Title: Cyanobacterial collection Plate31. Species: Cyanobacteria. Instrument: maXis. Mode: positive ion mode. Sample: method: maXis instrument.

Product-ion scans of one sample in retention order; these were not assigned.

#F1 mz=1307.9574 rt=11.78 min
strong (>30%): 646.7566 645.7555
medium (5-30%): 648.7642 647.7621 644.7786 643.7763
weak (<5%): 689.7936 644.1774 636.3701 635.1655 621.7567 351.3888 350.3837 227.0419

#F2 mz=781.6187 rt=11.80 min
strong (>30%): 779.8993 779.8431 778.8743 777.8646 645.7485 643.7709 471.5324 471.4689 370.7291 336.4008 319.3867 318.3754 284.2847 122.1467

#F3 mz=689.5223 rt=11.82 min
strong (>30%): 687.7971 687.7300 686.7915 686.7297 685.7886 685.7255
medium (5-30%): 686.4316 394.4204 366.3817 346.4181 318.3705
weak (<5%): 657.7683 457.4985 319.3781

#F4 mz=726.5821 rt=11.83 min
strong (>30%): 686.7249 685.7229
medium (5-30%): 722.8315 687.7315 336.3904 318.3744
weak (<5%): 724.8461 723.8118 659.7676 654.7410 653.7527 588.6965 471.5277 358.3858

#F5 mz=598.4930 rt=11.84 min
strong (>30%): 318.3723
medium (5-30%): 596.8026 596.7108 595.7328 595.6836 319.3744 227.0489
weak (<5%): 567.6959 538.6340 450.4771 394.3557 343.3741 329.3919 275.3110

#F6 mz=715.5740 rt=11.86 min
strong (>30%): 713.8408
medium (5-30%): 712.8523 685.7865 646.7379 645.7492 644.7698 643.7673 418.4665 400.4874 391.4229 388.4032 358.3789 320.3864 318.3734

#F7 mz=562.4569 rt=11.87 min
strong (>30%): 346.4165
medium (5-30%): 348.4287 347.4187
weak (<5%): 560.7662 560.7017 559.7787 559.7195 559.6116 364.4368 336.3926 318.3726 279.2733 240.2529 239.2606

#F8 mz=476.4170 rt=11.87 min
strong (>30%): 454.1643 452.2023 366.1863 364.3905 327.8040 325.8319 318.3758 241.0667 227.0561 224.0278 223.1467 196.9073 173.1929 111.0899

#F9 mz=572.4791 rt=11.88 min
strong (>30%): 570.7131 569.7021 555.7516 530.5546 360.4352 319.3697 318.3697
medium (5-30%): 570.6490 556.7502 501.5899 312.3824 311.1750 273.1846 261.2528

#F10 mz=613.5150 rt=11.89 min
strong (>30%): 346.4147
medium (5-30%): 611.7396 512.6155 347.4213 319.3722 318.3725 293.3275 164.1375
weak (<5%): 364.4302

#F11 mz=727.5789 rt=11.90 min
strong (>30%): 725.8450 686.7158 685.7175 657.8246 336.3887
medium (5-30%): 724.8301 723.8038 687.7241 659.8444 659.7665 658.8342 434.4717 412.4556 318.3719

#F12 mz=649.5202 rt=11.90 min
strong (>30%): 647.7643 646.7667 645.7748 336.3916 318.3709
medium (5-30%): 447.5021 431.5080 351.3764 350.3736 337.3905 334.3727 320.3820 319.3798 263.2697

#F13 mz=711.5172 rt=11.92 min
strong (>30%): 643.7686
medium (5-30%): 707.8237 645.7802 644.7719 641.7919 431.4604 319.3792 318.3736 263.2736 247.2627
weak (<5%): 709.8304 625.7449 401.4802 348.4077

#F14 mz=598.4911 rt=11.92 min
strong (>30%): 596.7120
medium (5-30%): 596.8867 596.6465 596.4951 538.6504 530.6389 347.4102 319.0514 318.3725 316.3610 250.7557 238.2471 206.9742 93.1131

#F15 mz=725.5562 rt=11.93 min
strong (>30%): 686.7181 685.7227 657.8256
medium (5-30%): 723.8566 723.8154 659.8201 659.7793 658.8312 657.7402 430.4856 337.3891 336.3860 319.3673 171.1895

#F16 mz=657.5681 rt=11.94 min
strong (>30%): 585.7114 584.7134 559.7275 558.7206 360.4397 332.3978 318.3732
medium (5-30%): 655.7785 586.7236 560.6645 459.5137 361.4433 334.3766 247.2725

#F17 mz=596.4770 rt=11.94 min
strong (>30%): 594.7570 594.7039 544.7898 497.5937 368.3938 362.8974 318.3765 316.3539 254.2272 248.2293 227.0435 182.1539 161.1962 156.1687

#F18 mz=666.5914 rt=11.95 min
strong (>30%): 664.7606 604.7670 603.7598 531.6458 530.6412
medium (5-30%): 663.7543 605.7599 596.6913 532.6505 457.5238 363.0839 339.3589 318.3763 121.1115

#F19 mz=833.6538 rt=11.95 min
strong (>30%): 524.5910
medium (5-30%): 831.9474 685.3894 526.5930 525.5969 522.8059 518.6144 431.8004 332.3874 318.3761 263.3146 227.0403 217.1947 159.0290

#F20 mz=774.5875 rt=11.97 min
strong (>30%): 772.8980 771.9120 771.8563 770.9237 643.7684 519.5348 515.4634 493.5015 492.4926 491.5039 488.4578 336.3907 318.3739 227.0453

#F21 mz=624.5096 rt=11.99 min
strong (>30%): 622.7371 604.7578 603.7578 531.6475 530.6403 332.3948 330.3810 318.3716
medium (5-30%): 581.7210 554.6480 428.4887 346.4099 319.3709 266.2836

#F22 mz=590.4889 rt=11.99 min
strong (>30%): 588.7092 392.4811
medium (5-30%): 588.7887 587.7855 587.7164 572.7127 553.6946 428.4928 393.4748 360.4424 336.3835 319.3710 318.3692 277.2933

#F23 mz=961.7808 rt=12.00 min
strong (>30%): 647.7650 646.7620 645.7510 644.7690 643.7722 337.4091 336.3912 334.3750 263.2714
medium (5-30%): 960.1061 959.1107 648.7652 532.4659 374.4070

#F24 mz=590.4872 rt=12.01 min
strong (>30%): 588.7084 392.4794
medium (5-30%): 587.7899 587.7252 587.6432 570.7226 504.5601 334.3745 320.3777 306.3737 280.2787 267.7155 223.2755 221.2449

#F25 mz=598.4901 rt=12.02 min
strong (>30%): 596.7891 595.7040 318.3715 287.2853 227.0380
medium (5-30%): 596.7208 595.6672 530.6859 530.6315 494.7638 348.4029 248.2398 159.0246 107.1438

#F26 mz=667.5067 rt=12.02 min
strong (>30%): 665.7769 664.7637 650.8189 606.7487 603.7693 596.7291 530.6421 457.5285 380.4021 361.4323 318.3677 295.0689 227.0497 159.0286

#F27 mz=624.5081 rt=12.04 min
strong (>30%): 332.3940 318.3752
medium (5-30%): 622.7366 603.7689 554.6512 531.6442 530.6426 346.4168 319.3778
weak (<5%): 621.7192 583.7159 581.7320 428.4979 330.3799

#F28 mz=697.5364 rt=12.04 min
strong (>30%): 695.7982 694.7856 627.7520 626.7130 612.7773 563.7022 499.5772 402.4614 336.3885 318.3731 227.0444 159.0343
medium (5-30%): 388.4399 139.9037

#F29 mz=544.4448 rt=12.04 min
strong (>30%): 542.6723 528.6540 527.6561 526.6477 348.3929 336.3933 318.3706 263.2747 150.1497
medium (5-30%): 542.7711 402.2318 264.2844 226.8056 117.0688

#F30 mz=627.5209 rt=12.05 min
strong (>30%): 318.3734
medium (5-30%): 625.7468 624.7540 554.6450 332.3929 330.3770 319.3772
weak (<5%): 555.6523 529.6489 428.4935 346.4109 336.3929 333.4007 301.3452
